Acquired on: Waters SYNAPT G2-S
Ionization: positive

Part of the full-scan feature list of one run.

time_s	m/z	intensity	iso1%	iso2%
328	141.111	9.7e1	-	-
329	184.941	1.7e2	-	-
329	198.910	1.7e2	-	-
329	197.151	1.6e2	-	-
329	363.046	1.6e2	-	-
329	192.911	1.4e2	-	-
329	203.088	1.2e2	-	-
329	128.951	1.1e2	-	-
330	264.979	1.7e2	-	-
330	199.094	1.4e2	-	-
330	234.885	1.3e2	-	-
331	244.867	1.7e2	-	-
331	195.099	1.6e2	-	-
331	194.978	1.6e2	-	-
331	235.169	1.4e2	-	-
331	224.927	1.3e2	-	-
331	239.089	1.3e2	-	-
331	338.867	1.3e2	-	-
332	197.925	1.7e2	-	-
332	254.869	1.6e2	-	-
332	143.001	1.3e2	-	-
332	234.075	1.2e2	-	-
332	216.874	1.2e2	-	-
333	258.946	1.6e2	-	-
333	159.946	1.4e2	-	-
333	258.863	1.4e2	-	-
333	227.089	1.3e2	-	-
333	251.123	1.3e2	-	-
333	137.965	1.1e2	-	-
333	272.266	1.1e2	-	-
334	280.941	1.7e2	-	-
334	181.035	1.3e2	-	-
335	267.897	1.6e2	-	-
335	239.161	1.6e2	-	-
335	258.954	1.5e2	-	-
335	256.898	1.1e2	-	-
335	264.913	9.6e1	-	-
337	281.909	1.8e2	-	-
337	217.120	1.7e2	-	-
337	136.955	1.4e2	-	-
337	319.086	1.1e2	-	-
337	258.925	1.0e2	-	-
338	430.242	1.6e2	-	-
338	166.959	1.4e2	-	-
338	155.154	1.3e2	-	-
338	244.869	9.9e1	-	-
339	169.088	1.4e2	-	-
339	318.052	1.4e2	-	-
339	274.898	1.4e2	-	-
339	159.101	1.3e2	-	-
339	247.864	1.2e2	-	-
339	183.014	1.2e2	-	-
339	213.037	1.1e2	-	-
339	182.989	1.1e2	-	-
340	198.918	1.7e2	-	-
340	128.986	1.4e2	-	-
340	207.099	1.4e2	-	-
340	302.821	1.2e2	-	-
340	238.888	1.0e2	-	-
340	226.896	8.9e1	-	-
341	527.240	1.7e2	-	-
341	230.954	1.3e2	-	-
341	467.875	1.3e2	-	-
341	341.878	1.3e2	-	-
341	164.970	1.2e2	-	-
342	183.941	1.7e2	-	-
342	258.890	1.7e2	-	-
342	258.949	1.6e2	-	-
342	284.896	1.6e2	-	-
342	277.920	1.5e2	-	-
342	144.081	1.5e2	-	-
343	224.927	1.7e2	-	-
343	210.973	1.5e2	-	-
343	241.885	1.5e2	-	-
343	194.990	1.4e2	-	-
343	231.892	1.4e2	-	-
343	193.001	1.1e2	-	-
343	282.870	1.0e2	-	-
344	108.959	1.6e2	-	-
344	220.113	1.5e2	-	-
344	202.987	1.3e2	-	-
344	172.954	1.2e2	-	-
344	143.001	1.2e2	-	-
344	139.964	9.1e1	-	-
346	236.878	1.4e2	-	-
346	350.894	1.3e2	-	-
346	230.869	1.1e2	-	-
347	139.007	1.4e2	-	-
347	184.981	1.3e2	-	-
347	134.919	1.2e2	-	-
348	193.084	1.7e2	-	-
348	173.006	1.4e2	-	-
348	204.891	1.3e2	-	-
348	304.894	1.3e2	-	-
348	114.966	1.1e2	-	-
349	304.903	1.6e2	-	-
349	297.085	1.5e2	-	-
349	366.236	1.4e2	-	-
349	135.045	1.2e2	-	-
349	105.936	1.2e2	-	-
